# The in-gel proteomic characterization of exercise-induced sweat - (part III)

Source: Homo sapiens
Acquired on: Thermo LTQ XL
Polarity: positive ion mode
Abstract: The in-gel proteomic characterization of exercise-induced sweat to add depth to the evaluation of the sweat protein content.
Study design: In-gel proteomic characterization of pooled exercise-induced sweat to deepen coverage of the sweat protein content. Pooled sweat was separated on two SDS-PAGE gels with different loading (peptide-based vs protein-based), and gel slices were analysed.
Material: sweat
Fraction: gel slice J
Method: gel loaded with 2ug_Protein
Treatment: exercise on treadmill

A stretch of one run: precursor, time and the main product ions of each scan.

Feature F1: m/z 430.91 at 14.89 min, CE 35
Minor [0-5%]: 421.78, 421.15, 414.04, 318.41, 294.26
Moderate [5-30%]: 412.95, 411.85, 360.67, 359.73, 358.81, 336.96, 320.94, 319.04, 317.01, 295.02, 208.95
Major [30-100%]: 343.06, 342.08, 341.04, 158.96

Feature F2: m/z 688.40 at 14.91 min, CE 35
Moderate [5-30%]: 679.06, 671.42, 653.55, 652.23, 542.49, 524.33, 518.40, 396.32, 386.37, 369.30, 312.19, 301.25, 286.19, 275.24, 257.26
Major [30-100%]: 670.53, 669.79, 573.90, 560.46, 414.24, 403.37, 368.34

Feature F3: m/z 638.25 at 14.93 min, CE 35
Minor [0-5%]: 628.74, 621.44, 593.78, 575.73, 574.40, 560.32, 558.32, 534.40, 523.98, 438.28, 420.17, 412.28, 395.21
Moderate [5-30%]: 602.33, 594.39, 578.36, 576.35, 464.23
Major [30-100%]: 620.29, 482.23

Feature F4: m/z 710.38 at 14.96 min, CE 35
Minor [0-5%]: 689.36, 675.47, 674.73, 616.84, 596.95, 574.80, 573.85, 540.49, 436.35, 279.22
Moderate [5-30%]: 694.50, 691.72, 595.95, 425.27, 297.27
Major [30-100%]: 692.52, 582.41, 564.39, 454.33

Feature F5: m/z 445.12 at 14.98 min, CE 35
Minor [0-5%]: 434.76, 429.72, 427.96, 424.56, 422.63, 417.15, 415.02, 399.06, 390.37, 379.23, 361.29, 358.64
Moderate [5-30%]: 435.75, 387.83, 387.15, 360.33, 350.86, 341.02, 331.06, 309.18
Major [30-100%]: 429.12, 426.88

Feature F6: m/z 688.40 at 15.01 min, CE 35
Moderate [5-30%]: 669.33, 659.70, 653.59, 652.23, 574.98, 542.27, 524.42, 518.34, 396.18, 386.38, 385.74, 369.21, 368.31, 351.26, 311.99, 301.04, 275.37
Major [30-100%]: 670.39, 573.90, 560.35, 414.25, 403.47

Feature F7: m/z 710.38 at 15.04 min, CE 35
Minor [0-5%]: 700.80, 693.33, 691.35, 674.38, 453.78, 383.25
Moderate [5-30%]: 675.55, 595.89, 573.90, 425.41, 297.32, 279.24
Major [30-100%]: 692.45, 582.46, 564.42, 454.41

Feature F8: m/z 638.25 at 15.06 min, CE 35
Minor [0-5%]: 628.92, 601.93, 577.39, 558.33, 534.34, 523.90, 412.26, 395.26
Moderate [5-30%]: 621.42, 602.55, 594.29, 578.36, 576.27, 574.46, 464.26, 438.29
Major [30-100%]: 620.32, 482.29

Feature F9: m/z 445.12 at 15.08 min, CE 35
Minor [0-5%]: 444.84, 436.42, 434.84, 422.83, 396.87, 387.24, 325.07
Moderate [5-30%]: 435.68, 426.21, 360.21, 351.06, 341.17, 331.02, 309.13
Major [30-100%]: 428.97, 426.93

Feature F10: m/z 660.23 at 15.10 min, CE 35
Minor [0-5%]: 618.44, 567.01, 470.24, 447.32
Moderate [5-30%]: 643.35, 640.37, 639.75, 624.14, 600.26, 565.93, 556.32, 545.90, 523.89, 514.27, 504.30, 460.05, 417.30, 373.13
Major [30-100%]: 642.45, 641.82, 616.41, 598.36

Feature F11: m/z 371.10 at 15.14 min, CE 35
Minor [0-5%]: 360.93, 352.35, 340.66, 283.09, 282.05, 281.05, 258.96, 146.84, 129.01
Moderate [5-30%]: 361.97, 353.02
Major [30-100%]: 355.07

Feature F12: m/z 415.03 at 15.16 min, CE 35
Minor [0-5%]: 405.99, 399.04, 398.02, 396.26, 343.89, 320.96
Moderate [5-30%]: 396.98, 344.83, 301.01
Major [30-100%]: 326.97

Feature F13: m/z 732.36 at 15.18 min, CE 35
Minor [0-5%]: 718.70, 711.80, 638.87, 603.43, 596.00, 509.43, 447.36
Moderate [5-30%]: 720.52, 717.45, 713.88, 712.63, 617.80, 604.35, 586.36, 527.42
Major [30-100%]: 714.54

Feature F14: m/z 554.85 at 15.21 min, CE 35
Moderate [5-30%]: 545.60, 543.81, 538.29, 533.55, 524.49, 518.34, 506.50, 498.07, 497.27, 486.85, 478.75, 477.73, 458.84, 440.10, 424.81, 419.02
Major [30-100%]: 544.90, 537.16, 536.53, 535.91, 461.02, 441.03

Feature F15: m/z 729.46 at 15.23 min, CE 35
Minor [0-5%]: 691.44, 615.88, 370.06, 356.43
Moderate [5-30%]: 712.77, 710.68, 693.47, 614.92, 592.82, 583.60, 582.97, 565.44, 530.44, 508.55, 498.48, 431.34, 413.42, 398.22, 299.20
Major [30-100%]: 711.64, 601.46, 526.55

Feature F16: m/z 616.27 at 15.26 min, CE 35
Minor [0-5%]: 597.54, 581.32, 539.41, 538.37, 487.22, 397.06, 379.15, 356.29, 355.21, 311.23, 276.21, 259.11
Moderate [5-30%]: 599.43, 598.40, 572.36, 554.33, 521.33, 442.19, 424.18, 373.26, 372.32
Major [30-100%]: 390.34

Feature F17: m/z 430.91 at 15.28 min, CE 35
Minor [0-5%]: 421.65, 413.98, 395.14, 360.79, 357.94, 316.09, 293.87, 210.92, 209.06
Moderate [5-30%]: 413.03, 411.93, 359.81, 358.91, 336.96, 320.92, 318.94, 316.91, 294.97
Major [30-100%]: 343.08, 342.09, 341.10, 159.06

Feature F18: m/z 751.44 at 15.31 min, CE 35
Minor [0-5%]: 732.55, 636.90, 605.42
Moderate [5-30%]: 733.55
Major [30-100%]: 623.46

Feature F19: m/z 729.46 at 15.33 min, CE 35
Moderate [5-30%]: 712.67, 710.99, 693.55, 614.99, 600.98, 592.91, 583.56, 565.43, 530.52, 525.92, 512.40, 508.53, 498.49, 431.37, 413.41, 398.39, 395.47, 356.29, 299.21
Major [30-100%]: 711.64, 601.59, 526.55

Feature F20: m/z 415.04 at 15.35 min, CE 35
Minor [0-5%]: 405.93, 405.19, 399.07, 396.31
Moderate [5-30%]: 397.03, 344.71, 301.02
Major [30-100%]: 327.03

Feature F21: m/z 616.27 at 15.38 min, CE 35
Minor [0-5%]: 581.33, 564.31, 539.34, 538.41, 521.30, 406.02, 379.21, 372.42, 355.26, 311.08, 259.08
Moderate [5-30%]: 599.36, 598.38, 597.59, 572.34, 554.43, 551.51, 442.25, 424.24, 373.34, 276.18
Major [30-100%]: 390.25

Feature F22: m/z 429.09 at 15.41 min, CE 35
Minor [0-5%]: 315.05
Moderate [5-30%]: 411.00, 358.83, 358.13, 318.94, 293.01
Major [30-100%]: 341.02

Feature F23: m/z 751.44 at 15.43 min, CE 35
Minor [0-5%]: 732.44, 636.98, 605.57
Moderate [5-30%]: 733.41
Major [30-100%]: 623.49

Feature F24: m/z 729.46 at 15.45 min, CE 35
Minor [0-5%]: 693.59, 684.93, 592.96, 427.27, 356.36
Moderate [5-30%]: 712.62, 710.39, 614.82, 600.91, 583.43, 565.50, 530.46, 508.41, 498.53, 431.38, 413.40, 398.32, 374.37, 299.21
Major [30-100%]: 711.53, 601.61, 526.41

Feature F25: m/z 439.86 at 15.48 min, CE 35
Moderate [5-30%]: 433.22, 432.36, 429.82, 421.92, 406.21, 405.31, 403.12, 400.24, 399.12, 397.88, 396.82, 392.68, 347.97, 346.96, 328.02, 327.14, 306.23, 305.00
Major [30-100%]: 425.07, 424.03, 423.15, 158.95

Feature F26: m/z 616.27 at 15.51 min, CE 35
Minor [0-5%]: 606.63, 597.70, 596.88, 556.45, 554.34, 551.47, 539.39, 538.41, 521.31, 397.32, 379.23, 355.25, 311.23
Moderate [5-30%]: 599.48, 598.42, 572.36, 564.39, 442.32, 424.29, 373.23, 276.11
Major [30-100%]: 390.26

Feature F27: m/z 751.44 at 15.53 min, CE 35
Minor [0-5%]: 732.76, 636.85, 605.44
Moderate [5-30%]: 733.64
Major [30-100%]: 623.45

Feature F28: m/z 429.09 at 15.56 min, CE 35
Minor [0-5%]: 410.40, 357.40, 335.09, 315.02
Moderate [5-30%]: 411.09, 358.81, 318.82, 293.17
Major [30-100%]: 341.12

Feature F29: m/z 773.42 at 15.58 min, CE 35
Moderate [5-30%]: 752.92, 738.38, 737.00, 677.12, 659.14, 645.62, 610.50, 587.45, 574.36, 475.30, 457.46, 435.32, 417.28, 361.19
Major [30-100%]: 755.66, 754.92, 753.70, 605.41, 577.45, 520.55, 474.34, 418.38

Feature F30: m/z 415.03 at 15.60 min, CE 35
Minor [0-5%]: 406.40, 405.50, 399.18, 396.23, 368.71, 320.95
Moderate [5-30%]: 397.07, 344.65, 300.92
Major [30-100%]: 327.03

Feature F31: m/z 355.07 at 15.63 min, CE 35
Minor [0-5%]: 339.10, 336.85, 269.01
Moderate [5-30%]: 284.94
Major [30-100%]: 267.02

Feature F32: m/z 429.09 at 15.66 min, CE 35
Minor [0-5%]: 358.88, 335.00, 315.04
Moderate [5-30%]: 410.95, 358.18, 318.93, 293.15
Major [30-100%]: 341.06

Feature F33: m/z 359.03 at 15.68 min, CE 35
Minor [0-5%]: 358.70, 343.11, 342.08, 337.79, 324.25, 323.11, 288.05, 287.07, 285.86, 264.82
Moderate [5-30%]: 350.49, 329.33, 327.02, 271.01, 270.04, 269.09, 267.98, 175.13
Major [30-100%]: 341.00

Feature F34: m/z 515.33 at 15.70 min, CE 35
Moderate [5-30%]: 506.06, 496.34, 480.44, 479.76, 421.96, 420.81, 402.13, 401.05, 385.26, 368.36, 367.33, 341.31, 324.35, 274.32, 271.16, 225.22
Major [30-100%]: 498.36, 497.17, 481.45, 257.16, 242.14, 175.09

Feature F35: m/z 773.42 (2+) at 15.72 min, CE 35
Moderate [5-30%]: 754.75, 752.20, 677.23, 645.61, 636.92, 610.50, 587.56, 574.45, 475.42, 457.41, 435.49, 418.36, 417.30, 407.38, 361.35
Major [30-100%]: 755.52, 753.51, 658.95, 605.43, 577.47, 520.54, 474.38

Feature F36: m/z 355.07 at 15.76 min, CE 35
Minor [0-5%]: 339.10, 337.11, 269.07
Moderate [5-30%]: 284.89
Major [30-100%]: 267.02

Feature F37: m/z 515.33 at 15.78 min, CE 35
Moderate [5-30%]: 505.89, 496.54, 463.43, 420.87, 402.36, 385.33, 382.30, 368.29, 367.29, 341.17, 324.31, 274.26, 271.21, 225.15, 158.14
Major [30-100%]: 498.35, 497.26, 481.37, 480.39, 257.10, 242.14, 175.07

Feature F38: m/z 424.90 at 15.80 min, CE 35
Minor [0-5%]: 414.29, 412.94, 408.13, 403.38, 396.42, 389.28, 383.82, 381.26, 380.00, 379.21, 330.25, 321.31, 310.03
Moderate [5-30%]: 416.00, 415.25, 407.03, 406.34, 405.70, 395.39, 330.96, 311.09
Major [30-100%]: 159.02

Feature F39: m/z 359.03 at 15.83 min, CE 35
Minor [0-5%]: 349.75, 343.11, 337.39, 322.98, 287.99, 287.09, 264.87, 157.84
Moderate [5-30%]: 358.87, 350.37, 342.00, 329.28, 327.00, 324.26, 271.14, 270.08, 269.06, 268.05, 175.20
Major [30-100%]: 340.98

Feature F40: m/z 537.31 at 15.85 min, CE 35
Minor [0-5%]: 527.58, 442.91, 282.05
Moderate [5-30%]: 520.47, 518.81, 381.26
Major [30-100%]: 519.43, 477.36

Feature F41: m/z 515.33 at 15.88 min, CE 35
Moderate [5-30%]: 505.62, 473.42, 463.39, 402.47, 385.28, 382.20, 368.30, 367.24, 341.17, 324.22, 274.26, 271.24, 225.10, 208.00, 158.25
Major [30-100%]: 498.51, 497.30, 481.48, 480.41, 257.16, 242.13, 175.16

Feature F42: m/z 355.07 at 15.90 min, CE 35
Minor [0-5%]: 339.03, 336.85, 269.06
Moderate [5-30%]: 284.91
Major [30-100%]: 267.03

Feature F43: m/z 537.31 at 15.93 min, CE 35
Minor [0-5%]: 520.42, 478.31, 476.62
Moderate [5-30%]: 518.81, 381.30
Major [30-100%]: 519.41, 477.38

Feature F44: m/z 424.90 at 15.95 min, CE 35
Minor [0-5%]: 425.12, 408.39, 396.46, 383.91, 381.14, 380.05, 367.17, 365.23, 348.98, 339.09, 321.20, 297.23
Moderate [5-30%]: 415.92, 415.01, 407.51, 405.59, 395.37, 330.92, 311.00, 309.85
Major [30-100%]: 406.56, 158.91

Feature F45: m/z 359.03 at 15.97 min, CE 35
Minor [0-5%]: 349.27, 343.11, 324.31, 322.98, 288.11, 287.08, 264.97
Moderate [5-30%]: 358.66, 350.37, 341.97, 329.33, 327.11, 271.09, 269.98, 269.02, 268.10, 175.12
Major [30-100%]: 341.01

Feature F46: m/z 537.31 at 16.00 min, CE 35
Minor [0-5%]: 520.25, 478.33
Moderate [5-30%]: 476.81, 381.37
Major [30-100%]: 519.34, 477.42

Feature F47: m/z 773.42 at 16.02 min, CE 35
Moderate [5-30%]: 756.70, 752.24, 736.59, 658.58, 610.54, 587.56, 574.47, 475.44, 457.47, 435.30, 417.29, 361.04
Major [30-100%]: 755.67, 754.84, 753.42, 677.42, 659.35, 605.53, 577.53, 520.50, 474.36, 418.22

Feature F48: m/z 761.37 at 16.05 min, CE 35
Minor [0-5%]: 740.41, 730.65, 725.58, 700.81, 697.61, 666.68, 652.60, 456.26
Moderate [5-30%]: 743.54, 742.77, 739.17, 727.53, 726.74, 724.86, 696.50, 694.55, 670.42, 647.07, 474.25, 457.22, 403.27
Major [30-100%]: 744.45

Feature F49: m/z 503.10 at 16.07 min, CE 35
Minor [0-5%]: 494.56, 481.93, 472.25, 460.33, 459.21, 446.26, 445.62, 408.96, 389.02, 374.37, 366.95, 298.78, 265.02
Moderate [5-30%]: 493.52, 492.55, 485.18, 484.18, 480.90, 415.07, 341.10, 221.15
Major [30-100%]: 281.07

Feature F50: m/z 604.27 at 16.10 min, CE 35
Minor [0-5%]: 594.51, 587.25, 568.34, 544.35, 543.41, 489.92, 458.31, 417.27, 319.28
Moderate [5-30%]: 584.38, 476.23, 399.28
Major [30-100%]: 586.38

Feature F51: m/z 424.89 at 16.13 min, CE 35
Minor [0-5%]: 416.23, 414.41, 410.00, 408.14, 402.89, 401.18, 396.35, 394.27, 390.13, 388.30, 378.72, 368.13, 321.21, 310.10
Moderate [5-30%]: 415.40, 407.03, 406.15, 395.43, 330.91, 330.26, 310.93
Major [30-100%]: 158.95

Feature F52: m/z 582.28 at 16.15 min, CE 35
Minor [0-5%]: 522.35, 436.23, 308.07, 297.24
Moderate [5-30%]: 564.55, 563.81, 521.33, 383.16
Major [30-100%]: 454.22

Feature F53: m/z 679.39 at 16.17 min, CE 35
Minor [0-5%]: 669.86, 643.35, 633.41, 559.44
Moderate [5-30%]: 661.38, 660.55, 659.54, 658.68, 645.53, 619.53, 564.95, 523.36, 522.38, 505.46, 497.35, 487.42, 480.38, 463.42, 394.31, 272.16, 226.17
Major [30-100%]: 662.47

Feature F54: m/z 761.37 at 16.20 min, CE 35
Minor [0-5%]: 739.08, 725.43, 719.49, 697.39, 695.60, 652.69, 624.86, 570.45, 457.21, 360.29
Moderate [5-30%]: 743.46, 742.63, 727.45, 726.46, 696.56, 694.47, 670.51, 646.95, 474.38, 403.23, 274.96
Major [30-100%]: 744.50

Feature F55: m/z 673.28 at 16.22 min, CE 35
Minor [0-5%]: 661.29, 657.87, 653.52, 636.28, 609.82, 491.23
Moderate [5-30%]: 664.34, 663.62, 662.45, 656.06, 655.42, 654.69, 651.90, 642.68, 637.25, 635.32, 630.28, 629.07, 579.01, 537.16
Major [30-100%]: 613.31, 559.35

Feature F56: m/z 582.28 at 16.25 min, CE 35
Minor [0-5%]: 563.89, 522.37, 467.86, 383.27, 308.15
Moderate [5-30%]: 564.58, 521.37, 297.25
Major [30-100%]: 454.21

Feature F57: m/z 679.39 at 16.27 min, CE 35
Minor [0-5%]: 660.25, 634.77, 582.50, 559.43
Moderate [5-30%]: 669.93, 661.49, 660.89, 659.36, 645.45, 619.34, 564.97, 523.39, 522.41, 487.50, 480.54, 463.47, 394.24, 366.26, 272.22, 226.22
Major [30-100%]: 662.54, 497.43

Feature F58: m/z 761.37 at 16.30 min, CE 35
Minor [0-5%]: 741.57, 739.04, 697.51, 695.52, 653.53, 652.50, 587.31, 570.30, 403.32, 275.13
Moderate [5-30%]: 743.33, 742.46, 727.50, 726.43, 725.23, 696.52, 694.35, 670.46, 647.31, 474.28, 457.22
Major [30-100%]: 744.49

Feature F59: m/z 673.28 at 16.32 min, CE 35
Minor [0-5%]: 662.68, 657.54, 645.22, 636.06, 615.50, 557.72, 515.15, 491.20
Moderate [5-30%]: 656.45, 651.53, 644.24, 637.23, 635.20, 629.99, 629.11, 628.26, 613.47, 558.72, 536.91
Major [30-100%]: 655.59, 654.73, 559.46

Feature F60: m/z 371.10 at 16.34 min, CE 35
Minor [0-5%]: 361.82, 352.21, 283.23, 282.12, 258.99, 240.61, 146.89, 129.00
Moderate [5-30%]: 354.42, 352.99, 340.45
Major [30-100%]: 355.10

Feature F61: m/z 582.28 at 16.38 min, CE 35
Minor [0-5%]: 522.47, 383.29, 308.14, 297.27
Moderate [5-30%]: 564.55, 563.84, 521.36
Major [30-100%]: 454.21

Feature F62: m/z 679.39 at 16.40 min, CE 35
Moderate [5-30%]: 660.59, 658.49, 645.50, 619.51, 564.81, 551.34, 550.23, 533.28, 523.34, 505.48, 497.42, 487.44, 463.33, 453.41, 438.44, 437.59, 420.36, 394.36, 272.14, 226.12
Major [30-100%]: 662.60, 661.50

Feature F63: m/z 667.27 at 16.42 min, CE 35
Moderate [5-30%]: 653.49, 652.45, 632.68, 552.87, 538.39, 521.29, 520.38, 495.45, 494.43, 493.38, 436.13, 435.07, 426.24, 425.12, 408.38, 407.26, 380.25, 379.24
Major [30-100%]: 649.52, 648.53, 623.53, 622.51
